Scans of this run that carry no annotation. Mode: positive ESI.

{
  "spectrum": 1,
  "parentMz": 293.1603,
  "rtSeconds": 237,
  "x": [293.159, 117.972, 84.930, 135.985, 206.909, 156.867],
  "RelativeIntensity": [100, 15, 9, 5, 4, 4]
}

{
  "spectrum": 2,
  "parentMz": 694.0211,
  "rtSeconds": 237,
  "x": [263.150, 694.019, 692.023, 245.142, 149.073, 264.157, 175.091, 199.127, 123.056, 217.143],
  "RelativeIntensity": [100, 75, 24, 17, 15, 15, 12, 10, 10, 9]
}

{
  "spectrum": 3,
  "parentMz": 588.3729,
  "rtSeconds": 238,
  "x": [588.373, 104.080, 132.077, 556.346, 105.085, 558.016, 137.037, 72.997, 161.075, 486.850],
  "RelativeIntensity": [100, 46, 19, 4, 3, 3, 3, 2, 2, 2]
}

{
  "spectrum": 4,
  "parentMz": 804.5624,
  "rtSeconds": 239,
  "x": [552.410, 439.323, 326.233, 142.063, 213.141, 553.412, 440.325, 196.116, 327.239, 114.065],
  "RelativeIntensity": [100, 95, 65, 61, 59, 39, 30, 28, 18, 16]
}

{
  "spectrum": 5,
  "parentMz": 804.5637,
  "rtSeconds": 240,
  "x": [439.322, 326.234, 552.409, 142.063, 213.142, 196.114, 553.412, 440.326, 114.065, 227.160],
  "RelativeIntensity": [100, 84, 82, 79, 74, 32, 29, 25, 18, 18]
}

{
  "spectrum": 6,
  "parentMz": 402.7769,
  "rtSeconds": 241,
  "x": [142.063, 114.065, 253.141, 156.082, 196.115, 266.234, 255.157, 213.143, 340.250, 361.155],
  "RelativeIntensity": [100, 57, 54, 28, 26, 18, 18, 17, 16, 16]
}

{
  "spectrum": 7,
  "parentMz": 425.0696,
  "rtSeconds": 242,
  "x": [425.070, 423.073, 109.039, 137.073, 319.176, 135.056, 93.040, 343.143, 123.056, 125.071],
  "RelativeIntensity": [100, 74, 47, 38, 35, 32, 28, 28, 28, 24]
}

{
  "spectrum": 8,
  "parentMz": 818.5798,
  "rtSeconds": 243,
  "x": [453.338, 566.423, 142.063, 340.248, 196.114, 567.430, 454.339, 114.064, 255.158, 227.159],
  "RelativeIntensity": [100, 94, 94, 50, 33, 30, 30, 28, 28, 25]
}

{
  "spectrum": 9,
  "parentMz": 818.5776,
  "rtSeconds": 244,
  "x": [142.063, 566.425, 453.338, 340.250, 567.427, 255.156, 196.115, 454.342, 227.160, 114.066],
  "RelativeIntensity": [100, 96, 88, 53, 36, 30, 29, 26, 22, 18]
}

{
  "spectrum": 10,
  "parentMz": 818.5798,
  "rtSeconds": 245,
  "x": [453.339, 142.063, 566.426, 340.250, 255.156, 567.430, 454.341, 196.115, 227.159, 114.065],
  "RelativeIntensity": [100, 94, 89, 54, 34, 34, 27, 26, 23, 17]
}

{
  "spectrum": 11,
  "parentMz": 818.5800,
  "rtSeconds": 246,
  "x": [142.063, 453.339, 566.426, 340.250, 255.156, 567.429, 454.342, 227.159, 196.115, 114.065],
  "RelativeIntensity": [100, 94, 89, 60, 40, 35, 30, 29, 28, 23]
}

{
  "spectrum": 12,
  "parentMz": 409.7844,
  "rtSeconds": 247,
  "x": [142.063, 253.141, 114.065, 255.155, 340.250, 86.067, 156.080, 196.115, 227.159, 341.253],
  "RelativeIntensity": [100, 79, 56, 55, 47, 36, 36, 35, 27, 14]
}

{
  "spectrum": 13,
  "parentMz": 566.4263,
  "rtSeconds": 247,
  "x": [142.063, 255.155, 196.116, 114.064, 340.251, 453.343, 227.163, 143.068, 329.092, 150.069],
  "RelativeIntensity": [100, 50, 42, 36, 31, 16, 15, 12, 11, 10]
}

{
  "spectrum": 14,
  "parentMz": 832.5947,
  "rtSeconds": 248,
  "x": [100.084, 580.443, 467.354, 354.266, 241.175, 581.445, 468.358, 196.115, 355.269, 582.450],
  "RelativeIntensity": [100, 95, 87, 61, 34, 32, 29, 21, 14, 7]
}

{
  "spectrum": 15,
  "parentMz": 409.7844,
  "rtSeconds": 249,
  "x": [253.140, 114.066, 142.064, 255.156, 340.253, 156.080, 196.115, 86.068, 143.065, 157.086],
  "RelativeIntensity": [100, 90, 90, 52, 48, 46, 32, 28, 15, 13]
}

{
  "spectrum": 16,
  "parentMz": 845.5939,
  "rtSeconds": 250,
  "x": [845.593, 707.485, 708.490, 294.157, 452.296, 434.283, 827.584, 511.371, 416.274, 116.045],
  "RelativeIntensity": [100, 18, 10, 5, 4, 4, 3, 3, 3, 3]
}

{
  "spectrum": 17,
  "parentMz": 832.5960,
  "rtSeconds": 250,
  "x": [100.084, 467.354, 354.265, 580.441, 241.176, 581.451, 196.115, 355.269, 468.360, 168.079],
  "RelativeIntensity": [100, 89, 86, 77, 44, 33, 29, 29, 20, 15]
}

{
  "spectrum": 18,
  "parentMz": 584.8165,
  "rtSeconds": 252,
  "x": [140.084, 168.081, 334.165, 150.069, 447.263, 215.099, 243.096, 170.079, 186.094, 174.111],
  "RelativeIntensity": [100, 94, 60, 46, 23, 22, 18, 17, 17, 17]
}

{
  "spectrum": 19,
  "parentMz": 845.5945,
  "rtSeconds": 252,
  "x": [845.594, 829.606, 511.372, 452.301, 830.596, 843.563, 707.495, 437.188, 434.282, 433.243],
  "RelativeIntensity": [100, 29, 25, 18, 14, 13, 11, 10, 8, 7]
}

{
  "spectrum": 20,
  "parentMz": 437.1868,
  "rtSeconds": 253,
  "x": [437.188, 282.990, 434.126, 280.995, 283.996, 203.079, 435.126, 435.262, 281.995, 286.134],
  "RelativeIntensity": [100, 17, 9, 9, 6, 5, 5, 4, 3, 3]
}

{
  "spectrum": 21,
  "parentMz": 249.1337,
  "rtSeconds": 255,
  "x": [156.071, 133.077, 161.111, 202.080, 143.063, 188.063, 141.046, 187.056, 159.060, 105.042],
  "RelativeIntensity": [100, 63, 58, 53, 48, 42, 42, 41, 39, 38]
}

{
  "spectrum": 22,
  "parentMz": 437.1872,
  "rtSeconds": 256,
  "x": [437.188, 435.271, 282.987, 280.990, 434.252, 145.080, 109.037, 121.040, 375.207, 393.210],
  "RelativeIntensity": [100, 27, 14, 10, 10, 7, 6, 6, 6, 6]
}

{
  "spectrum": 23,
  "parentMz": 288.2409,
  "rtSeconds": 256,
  "x": [106.059, 227.185, 88.048, 159.095, 145.076, 119.060, 105.045, 95.057, 83.056, 270.229],
  "RelativeIntensity": [100, 86, 35, 19, 19, 13, 13, 13, 12, 12]
}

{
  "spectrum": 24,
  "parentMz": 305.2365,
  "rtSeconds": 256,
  "x": [161.111, 147.094, 119.059, 159.095, 105.042, 145.078, 157.078, 187.128, 201.146, 127.086],
  "RelativeIntensity": [100, 77, 64, 57, 54, 45, 43, 34, 30, 28]
}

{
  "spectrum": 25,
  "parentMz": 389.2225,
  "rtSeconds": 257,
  "x": [389.222, 347.175, 152.035, 387.209, 159.099, 119.061, 81.042, 183.095, 387.241, 137.072],
  "RelativeIntensity": [100, 7, 7, 5, 5, 4, 4, 4, 3, 3]
}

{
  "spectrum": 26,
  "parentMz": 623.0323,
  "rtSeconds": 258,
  "x": [623.032, 540.004, 477.985, 558.015, 475.989, 393.964, 455.983, 415.966, 413.971, 541.006],
  "RelativeIntensity": [100, 79, 34, 25, 17, 16, 15, 11, 11, 10]
}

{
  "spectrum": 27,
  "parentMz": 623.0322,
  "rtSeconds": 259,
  "x": [623.032, 540.004, 477.986, 558.015, 393.963, 455.983, 475.989, 413.970, 415.966, 331.945],
  "RelativeIntensity": [100, 82, 32, 26, 18, 17, 17, 13, 11, 10]
}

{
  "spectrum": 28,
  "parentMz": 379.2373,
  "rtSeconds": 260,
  "x": [379.237, 337.191, 119.061, 105.043, 185.113, 131.065, 377.226, 188.901, 339.185, 295.136],
  "RelativeIntensity": [100, 14, 4, 4, 3, 2, 2, 2, 2, 2]
}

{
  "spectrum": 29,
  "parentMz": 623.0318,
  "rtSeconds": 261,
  "x": [623.031, 540.004, 477.984, 558.016, 475.989, 455.981, 393.963, 413.971, 415.966, 331.944],
  "RelativeIntensity": [100, 86, 33, 28, 21, 18, 17, 13, 12, 11]
}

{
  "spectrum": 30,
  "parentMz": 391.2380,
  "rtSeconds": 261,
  "x": [391.238, 389.220, 214.901, 171.101, 389.177, 242.942, 162.897, 313.130, 149.109, 159.099],
  "RelativeIntensity": [100, 21, 6, 5, 5, 5, 4, 4, 3, 3]
}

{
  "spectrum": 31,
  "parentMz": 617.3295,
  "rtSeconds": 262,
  "x": [617.330, 540.004, 558.015, 477.984, 475.988, 455.982, 393.964, 415.965, 413.972, 331.946],
  "RelativeIntensity": [100, 57, 24, 22, 15, 13, 12, 12, 7, 6]
}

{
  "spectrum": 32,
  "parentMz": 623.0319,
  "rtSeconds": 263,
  "x": [623.032, 540.004, 477.986, 558.015, 393.963, 455.982, 475.990, 415.966, 413.971, 331.945],
  "RelativeIntensity": [100, 82, 32, 27, 17, 17, 16, 10, 10, 9]
}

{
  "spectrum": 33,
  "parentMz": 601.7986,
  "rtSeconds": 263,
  "x": [168.081, 140.084, 334.165, 215.101, 447.253, 184.034, 352.178, 482.276, 170.077, 432.742],
  "RelativeIntensity": [100, 95, 80, 39, 29, 28, 20, 20, 19, 18]
}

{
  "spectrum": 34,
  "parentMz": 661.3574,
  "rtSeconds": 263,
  "x": [661.357, 345.227, 140.083, 659.370, 622.038, 573.232, 209.097, 229.981, 437.233, 346.231],
  "RelativeIntensity": [100, 3, 2, 1, 1, 1, 1, 1, 1, 1]
}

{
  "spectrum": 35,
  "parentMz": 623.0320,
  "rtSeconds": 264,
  "x": [623.031, 540.004, 477.985, 558.016, 393.964, 475.990, 455.982, 415.967, 413.971, 331.943],
  "RelativeIntensity": [100, 83, 29, 27, 18, 17, 17, 12, 11, 10]
}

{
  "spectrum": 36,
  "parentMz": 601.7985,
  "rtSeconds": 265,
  "x": [140.084, 168.081, 334.165, 184.034, 215.102, 447.255, 352.178, 170.075, 335.169, 436.237],
  "RelativeIntensity": [100, 95, 62, 36, 31, 28, 20, 17, 16, 16]
}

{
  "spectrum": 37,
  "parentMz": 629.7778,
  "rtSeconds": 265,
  "x": [537.223, 537.725, 538.223, 538.724, 629.775, 627.334, 140.084, 168.080, 334.167, 539.226],
  "RelativeIntensity": [100, 60, 58, 29, 23, 15, 12, 12, 11, 9]
}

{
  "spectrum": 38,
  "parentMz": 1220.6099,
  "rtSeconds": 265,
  "x": [334.166, 436.239, 168.081, 632.365, 140.084, 519.278, 1202.599, 437.243, 454.148, 251.126],
  "RelativeIntensity": [100, 97, 85, 46, 32, 30, 26, 23, 21, 20]
}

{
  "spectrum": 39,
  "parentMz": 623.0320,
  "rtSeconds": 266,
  "x": [623.032, 540.004, 477.986, 558.016, 475.990, 393.963, 455.983, 413.970, 415.966, 140.084],
  "RelativeIntensity": [100, 86, 31, 29, 20, 18, 16, 13, 13, 10]
}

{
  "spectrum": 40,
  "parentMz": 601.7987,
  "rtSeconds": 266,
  "x": [140.083, 168.081, 506.227, 334.165, 506.727, 215.101, 447.254, 184.033, 220.119, 251.126],
  "RelativeIntensity": [100, 84, 61, 59, 32, 26, 26, 22, 20, 14]
}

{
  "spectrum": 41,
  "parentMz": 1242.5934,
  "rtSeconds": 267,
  "x": [1242.596, 1057.485, 1058.490, 168.080, 498.100, 1059.481, 334.167, 608.362, 336.181, 436.233],
  "RelativeIntensity": [100, 18, 13, 11, 10, 9, 9, 8, 8, 8]
}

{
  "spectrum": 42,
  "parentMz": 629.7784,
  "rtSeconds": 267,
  "x": [140.084, 537.224, 168.081, 334.166, 538.227, 537.724, 227.984, 215.100, 629.776, 251.126],
  "RelativeIntensity": [100, 82, 81, 54, 49, 44, 38, 32, 28, 27]
}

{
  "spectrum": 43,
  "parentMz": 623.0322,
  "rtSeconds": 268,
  "x": [623.032, 540.004, 477.985, 558.016, 393.963, 475.990, 455.983, 140.084, 415.967, 413.973],
  "RelativeIntensity": [100, 82, 32, 27, 19, 18, 18, 14, 11, 11]
}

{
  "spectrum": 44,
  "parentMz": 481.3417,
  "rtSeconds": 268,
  "x": [267.229, 449.313, 379.270, 197.183, 110.999, 268.232, 481.341, 149.074, 450.319, 377.253],
  "RelativeIntensity": [100, 52, 46, 42, 39, 18, 18, 18, 14, 12]
}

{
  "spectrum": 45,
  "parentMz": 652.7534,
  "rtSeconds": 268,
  "x": [560.197, 559.197, 560.698, 559.698, 652.752, 561.198, 227.984, 229.985, 551.191, 561.702],
  "RelativeIntensity": [100, 78, 53, 44, 21, 19, 6, 5, 5, 4]
}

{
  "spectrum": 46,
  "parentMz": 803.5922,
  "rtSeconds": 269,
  "x": [617.493, 635.504, 653.515, 599.483, 618.495, 671.525, 636.508, 273.172, 600.487, 135.093],
  "RelativeIntensity": [100, 88, 65, 63, 53, 44, 42, 41, 38, 36]
}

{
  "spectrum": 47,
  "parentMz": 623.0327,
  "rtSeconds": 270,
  "x": [623.032, 540.004, 477.986, 558.016, 475.989, 393.963, 455.983, 415.967, 413.971, 331.944],
  "RelativeIntensity": [100, 80, 31, 26, 18, 18, 13, 10, 10, 9]
}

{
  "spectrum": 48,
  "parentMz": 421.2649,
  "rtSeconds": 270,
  "x": [342.240, 373.240, 364.236, 382.247, 296.190, 333.235, 342.742, 351.247, 373.744, 355.231],
  "RelativeIntensity": [100, 92, 78, 77, 57, 53, 46, 33, 32, 30]
}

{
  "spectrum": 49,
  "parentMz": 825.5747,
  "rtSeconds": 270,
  "x": [825.574, 765.555, 421.266, 766.559, 382.248, 421.768, 391.254, 382.750, 373.241, 391.755],
  "RelativeIntensity": [100, 3, 3, 2, 1, 1, 1, 1, 1, 1]
}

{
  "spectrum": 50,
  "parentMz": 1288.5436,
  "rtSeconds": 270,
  "x": [1288.544, 1286.546, 825.577, 1101.434, 1103.442, 1104.443, 1102.439, 1285.655, 408.243, 334.169],
  "RelativeIntensity": [100, 85, 12, 12, 12, 6, 6, 6, 3, 3]
}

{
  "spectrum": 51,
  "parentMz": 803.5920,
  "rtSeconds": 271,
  "x": [617.493, 635.503, 599.482, 653.515, 121.076, 273.172, 135.093, 133.077, 618.497, 147.093],
  "RelativeIntensity": [100, 78, 78, 57, 50, 49, 49, 43, 43, 40]
}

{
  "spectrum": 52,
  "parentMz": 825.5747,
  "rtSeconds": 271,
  "x": [825.575, 765.563, 766.560, 823.558, 644.001, 382.255, 713.444, 767.544, 418.868, 435.172],
  "RelativeIntensity": [100, 3, 3, 2, 2, 1, 1, 1, 1, 1]
}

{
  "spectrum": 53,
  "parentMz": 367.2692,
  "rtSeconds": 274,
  "x": [281.246, 197.184, 367.269, 282.249, 198.187, 283.208, 283.254, 86.997, 195.167],
  "RelativeIntensity": [100, 30, 24, 15, 4, 3, 2, 2, 2]
}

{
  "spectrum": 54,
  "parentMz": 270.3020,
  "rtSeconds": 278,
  "x": [270.302, 186.203, 102.101, 187.207, 184.187, 98.959, 119.061, 85.072, 105.043, 171.097],
  "RelativeIntensity": [100, 22, 4, 3, 3, 1, 1, 1, 1, 1]
}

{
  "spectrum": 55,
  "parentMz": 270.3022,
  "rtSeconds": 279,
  "x": [270.302, 186.203, 187.204, 184.188, 84.932, 131.949, 171.098, 178.914, 102.107],
  "RelativeIntensity": [100, 32, 5, 2, 1, 1, 1, 1, 1]
}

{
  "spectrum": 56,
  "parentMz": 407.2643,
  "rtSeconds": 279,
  "x": [407.262, 138.000, 156.011, 361.276, 157.079, 389.256, 97.963, 340.715, 167.000],
  "RelativeIntensity": [100, 15, 10, 5, 3, 3, 3, 3, 3]
}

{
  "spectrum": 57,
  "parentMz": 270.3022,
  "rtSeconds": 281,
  "x": [270.302, 186.203, 187.207, 102.100, 184.189, 100.084, 226.236, 117.971, 114.103, 157.079],
  "RelativeIntensity": [100, 34, 4, 3, 2, 2, 1, 1, 1, 1]
}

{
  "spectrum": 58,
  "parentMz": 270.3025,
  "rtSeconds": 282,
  "x": [270.302, 186.203, 102.100, 184.188, 187.205, 84.928, 117.969, 188.900, 133.945, 152.953],
  "RelativeIntensity": [100, 25, 4, 3, 3, 2, 1, 1, 1, 1]
}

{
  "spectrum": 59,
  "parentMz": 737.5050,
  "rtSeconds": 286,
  "x": [737.507, 601.263, 357.136, 644.008, 358.138, 643.235, 231.038, 602.261, 427.207, 609.076],
  "RelativeIntensity": [100, 21, 11, 10, 7, 6, 6, 6, 5, 5]
}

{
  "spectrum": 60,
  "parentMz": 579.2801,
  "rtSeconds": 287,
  "x": [353.258, 354.261, 230.977, 579.276, 341.043, 248.988, 115.010, 313.263, 212.968, 148.999],
  "RelativeIntensity": [100, 27, 14, 13, 12, 5, 4, 4, 3, 3]
}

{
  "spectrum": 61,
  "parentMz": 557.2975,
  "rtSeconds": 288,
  "x": [313.263, 239.222, 314.267, 257.234, 109.074, 95.056, 123.092, 474.216, 240.225, 357.138],
  "RelativeIntensity": [100, 49, 20, 15, 13, 12, 7, 6, 6, 6]
}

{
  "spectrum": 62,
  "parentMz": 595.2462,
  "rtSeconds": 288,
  "x": [595.244, 282.965, 300.979, 264.956, 331.205, 375.023, 357.007, 313.190, 295.183, 369.217],
  "RelativeIntensity": [100, 47, 45, 30, 20, 20, 10, 9, 8, 7]
}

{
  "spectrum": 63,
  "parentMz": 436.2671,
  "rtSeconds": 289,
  "x": [156.011, 137.998, 418.257, 157.014, 158.009, 139.001, 139.995],
  "RelativeIntensity": [100, 63, 6, 4, 4, 3, 3]
}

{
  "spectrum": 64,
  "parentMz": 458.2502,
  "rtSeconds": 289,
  "x": [177.994, 159.983, 458.251, 440.239, 431.172, 367.174, 349.163, 456.209, 437.186, 385.185],
  "RelativeIntensity": [100, 18, 16, 16, 11, 10, 9, 6, 6, 5]
}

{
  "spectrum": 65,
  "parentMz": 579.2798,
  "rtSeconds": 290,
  "x": [353.257, 354.260, 579.279, 230.977, 248.990, 341.041, 355.263, 148.998, 395.270, 212.964],
  "RelativeIntensity": [100, 23, 14, 11, 9, 5, 3, 3, 2, 2]
}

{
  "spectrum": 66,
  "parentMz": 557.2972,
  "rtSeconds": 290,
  "x": [313.263, 239.221, 314.266, 257.234, 95.057, 109.075, 240.225, 85.071, 123.092, 97.073],
  "RelativeIntensity": [100, 54, 21, 12, 12, 10, 10, 7, 6, 5]
}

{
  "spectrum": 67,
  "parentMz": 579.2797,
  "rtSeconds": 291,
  "x": [353.257, 354.260, 579.280, 230.977, 248.990, 341.042, 395.270, 481.309, 148.998, 355.264],
  "RelativeIntensity": [100, 21, 13, 9, 8, 6, 3, 2, 2, 2]
}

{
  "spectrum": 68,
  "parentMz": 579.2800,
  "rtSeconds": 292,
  "x": [353.257, 354.261, 579.279, 248.990, 230.977, 341.042, 395.270, 355.264, 148.999, 212.966],
  "RelativeIntensity": [100, 23, 13, 9, 8, 6, 4, 3, 3, 3]
}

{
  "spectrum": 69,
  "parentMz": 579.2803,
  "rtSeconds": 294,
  "x": [353.257, 354.261, 579.279, 248.990, 230.978, 341.041, 148.997, 355.264, 481.311, 212.966],
  "RelativeIntensity": [100, 22, 12, 10, 7, 5, 4, 3, 3, 3]
}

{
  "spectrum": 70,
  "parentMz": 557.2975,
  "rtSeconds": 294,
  "x": [313.262, 239.222, 314.266, 257.234, 240.224, 95.058, 85.072, 109.075, 123.091, 137.109],
  "RelativeIntensity": [100, 48, 21, 11, 10, 9, 8, 8, 7, 5]
}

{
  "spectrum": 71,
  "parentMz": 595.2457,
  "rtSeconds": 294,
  "x": [595.244, 300.979, 282.967, 264.955, 331.205, 375.020, 200.988, 387.234, 535.224, 246.945],
  "RelativeIntensity": [100, 29, 28, 20, 15, 8, 7, 7, 6, 6]
}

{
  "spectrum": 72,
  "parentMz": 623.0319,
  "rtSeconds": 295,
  "x": [623.032, 540.004, 477.985, 558.015, 393.964, 475.990, 455.983, 541.008, 413.971, 415.968],
  "RelativeIntensity": [100, 88, 33, 30, 21, 20, 16, 13, 12, 11]
}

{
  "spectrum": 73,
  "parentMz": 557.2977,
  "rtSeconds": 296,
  "x": [313.263, 239.222, 314.265, 257.233, 109.074, 240.226, 95.057, 190.984, 123.092, 97.073],
  "RelativeIntensity": [100, 50, 20, 13, 11, 10, 9, 7, 7, 5]
}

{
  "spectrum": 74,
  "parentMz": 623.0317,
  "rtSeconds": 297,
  "x": [623.032, 540.004, 477.986, 558.015, 475.990, 393.964, 455.984, 413.972, 415.966, 331.944],
  "RelativeIntensity": [100, 87, 31, 29, 19, 18, 17, 13, 12, 12]
}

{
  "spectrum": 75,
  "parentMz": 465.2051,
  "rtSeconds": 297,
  "x": [419.171, 437.183, 381.190, 401.160, 435.145, 420.174, 438.190, 383.152, 365.136, 458.162],
  "RelativeIntensity": [100, 87, 41, 34, 32, 29, 24, 23, 18, 18]
}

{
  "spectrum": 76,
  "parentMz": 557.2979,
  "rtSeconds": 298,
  "x": [313.263, 239.222, 314.269, 95.057, 257.232, 190.981, 437.180, 85.072, 240.229, 221.206],
  "RelativeIntensity": [100, 62, 21, 13, 11, 10, 9, 9, 8, 8]
}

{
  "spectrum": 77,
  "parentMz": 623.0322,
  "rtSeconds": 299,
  "x": [623.032, 540.004, 477.986, 558.014, 475.990, 393.963, 455.983, 415.966, 413.971, 331.944],
  "RelativeIntensity": [100, 92, 35, 25, 19, 19, 16, 13, 13, 10]
}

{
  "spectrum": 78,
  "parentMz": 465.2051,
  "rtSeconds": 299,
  "x": [419.171, 437.183, 383.151, 435.146, 401.161, 438.188, 365.137, 381.191, 420.177, 460.197],
  "RelativeIntensity": [100, 93, 28, 28, 26, 26, 26, 22, 21, 18]
}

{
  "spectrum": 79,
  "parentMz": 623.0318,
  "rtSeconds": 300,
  "x": [623.032, 540.004, 477.985, 558.016, 393.964, 475.989, 455.983, 415.966, 413.970, 331.944],
  "RelativeIntensity": [100, 82, 33, 28, 20, 18, 16, 13, 12, 10]
}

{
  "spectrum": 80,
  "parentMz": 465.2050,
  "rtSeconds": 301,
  "x": [419.171, 437.183, 420.174, 435.145, 401.160, 383.148, 365.135, 438.187, 460.200, 381.192],
  "RelativeIntensity": [100, 84, 31, 30, 25, 24, 20, 20, 16, 14]
}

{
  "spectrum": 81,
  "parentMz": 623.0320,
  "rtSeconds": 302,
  "x": [623.031, 540.004, 477.985, 558.015, 393.963, 475.989, 455.983, 413.971, 415.967, 541.008],
  "RelativeIntensity": [100, 93, 36, 32, 22, 20, 18, 15, 12, 12]
}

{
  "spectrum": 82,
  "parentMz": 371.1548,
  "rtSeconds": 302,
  "x": [371.154, 91.025, 312.065, 355.948, 345.198, 288.976, 280.964, 229.903, 365.135, 328.191],
  "RelativeIntensity": [100, 7, 3, 3, 2, 2, 2, 2, 2, 1]
}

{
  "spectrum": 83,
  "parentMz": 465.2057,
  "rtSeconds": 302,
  "x": [419.171, 437.181, 435.143, 420.172, 383.147, 401.160, 438.186, 365.137, 460.196, 381.187],
  "RelativeIntensity": [100, 90, 31, 22, 22, 22, 20, 17, 16, 14]
}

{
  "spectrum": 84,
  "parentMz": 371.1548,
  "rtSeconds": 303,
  "x": [371.154, 297.982, 229.906, 345.199, 355.947, 92.030, 120.950, 124.062, 269.925, 296.924],
  "RelativeIntensity": [100, 3, 3, 3, 3, 2, 2, 2, 2, 2]
}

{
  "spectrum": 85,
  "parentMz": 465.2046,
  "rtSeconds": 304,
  "x": [419.172, 437.183, 435.144, 420.174, 438.184, 401.160, 383.147, 381.186, 365.138, 421.167],
  "RelativeIntensity": [100, 89, 34, 33, 27, 27, 22, 22, 21, 11]
}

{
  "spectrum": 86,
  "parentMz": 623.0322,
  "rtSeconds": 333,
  "x": [623.032, 540.004, 477.986, 558.015, 393.964, 475.989, 455.982, 415.965, 413.971, 331.944],
  "RelativeIntensity": [100, 91, 34, 30, 22, 21, 17, 14, 13, 10]
}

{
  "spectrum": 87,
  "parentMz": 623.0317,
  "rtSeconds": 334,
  "x": [623.031, 540.004, 477.986, 558.015, 475.991, 393.964, 455.983, 413.972, 415.967, 331.943],
  "RelativeIntensity": [100, 85, 35, 29, 20, 17, 16, 11, 11, 11]
}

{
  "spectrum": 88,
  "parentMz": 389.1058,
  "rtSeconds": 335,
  "x": [225.027, 223.046, 207.016, 227.025, 226.024, 299.051, 167.034, 281.036, 162.898, 265.004],
  "RelativeIntensity": [100, 28, 26, 15, 15, 13, 12, 10, 8, 7]
}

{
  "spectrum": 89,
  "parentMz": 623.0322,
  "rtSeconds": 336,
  "x": [623.032, 540.004, 477.985, 558.014, 393.963, 475.990, 455.983, 413.971, 415.966, 541.006],
  "RelativeIntensity": [100, 89, 34, 27, 20, 18, 17, 11, 11, 10]
}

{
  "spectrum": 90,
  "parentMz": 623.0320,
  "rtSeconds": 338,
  "x": [623.032, 540.003, 477.985, 558.015, 393.963, 475.990, 455.983, 413.971, 415.965, 331.944],
  "RelativeIntensity": [100, 81, 31, 27, 19, 17, 17, 11, 10, 9]
}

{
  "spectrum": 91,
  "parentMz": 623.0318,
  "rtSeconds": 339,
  "x": [623.031, 540.004, 477.985, 558.014, 393.964, 475.989, 455.982, 413.971, 415.965, 541.005],
  "RelativeIntensity": [100, 86, 30, 26, 20, 18, 14, 12, 11, 10]
}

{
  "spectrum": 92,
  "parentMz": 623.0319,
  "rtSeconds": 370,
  "x": [623.032, 540.004, 477.986, 558.015, 393.963, 475.989, 455.983, 413.972, 415.965, 331.944],
  "RelativeIntensity": [100, 90, 31, 30, 21, 18, 17, 14, 12, 11]
}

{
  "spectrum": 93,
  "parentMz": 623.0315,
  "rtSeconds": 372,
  "x": [623.031, 540.004, 477.985, 558.015, 393.963, 475.989, 455.982, 415.966, 413.970, 541.007],
  "RelativeIntensity": [100, 90, 38, 27, 20, 20, 18, 13, 13, 12]
}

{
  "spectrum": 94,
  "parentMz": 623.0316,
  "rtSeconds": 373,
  "x": [623.032, 540.004, 558.016, 477.985, 393.964, 475.990, 455.983, 415.966, 413.970, 331.944],
  "RelativeIntensity": [100, 87, 32, 32, 22, 20, 17, 13, 12, 11]
}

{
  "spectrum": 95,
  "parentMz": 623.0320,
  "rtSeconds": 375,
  "x": [623.031, 540.004, 477.985, 558.015, 393.963, 475.989, 455.983, 331.943, 415.964, 413.971],
  "RelativeIntensity": [100, 84, 32, 27, 19, 18, 16, 10, 10, 10]
}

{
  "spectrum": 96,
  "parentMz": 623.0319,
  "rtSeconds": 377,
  "x": [623.032, 540.004, 477.985, 558.016, 475.989, 393.963, 455.983, 413.969, 331.944, 415.967],
  "RelativeIntensity": [100, 81, 32, 25, 17, 17, 17, 11, 10, 10]
}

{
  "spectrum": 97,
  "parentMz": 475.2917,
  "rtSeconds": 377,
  "x": [307.099, 251.032, 363.164, 308.098, 364.176, 419.223, 157.063, 252.036, 158.940, 269.042],
  "RelativeIntensity": [100, 81, 64, 29, 21, 12, 8, 7, 7, 6]
}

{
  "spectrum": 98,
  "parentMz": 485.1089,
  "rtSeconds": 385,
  "x": [485.109, 114.892],
  "RelativeIntensity": [100, 1]
}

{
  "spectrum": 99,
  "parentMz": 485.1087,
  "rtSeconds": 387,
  "x": [485.108, 158.943, 184.870, 80.917],
  "RelativeIntensity": [100, 3, 2, 2]
}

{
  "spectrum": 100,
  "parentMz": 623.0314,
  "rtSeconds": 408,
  "x": [623.032, 540.004, 477.985, 558.015, 475.990, 393.964, 455.981, 413.971, 415.967, 541.006],
  "RelativeIntensity": [100, 90, 34, 30, 20, 19, 17, 13, 11, 11]
}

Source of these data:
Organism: Cyanobacteria
MS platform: maXis
Method: C18 reversed phase, ESI, maXis Q-TOF
Project: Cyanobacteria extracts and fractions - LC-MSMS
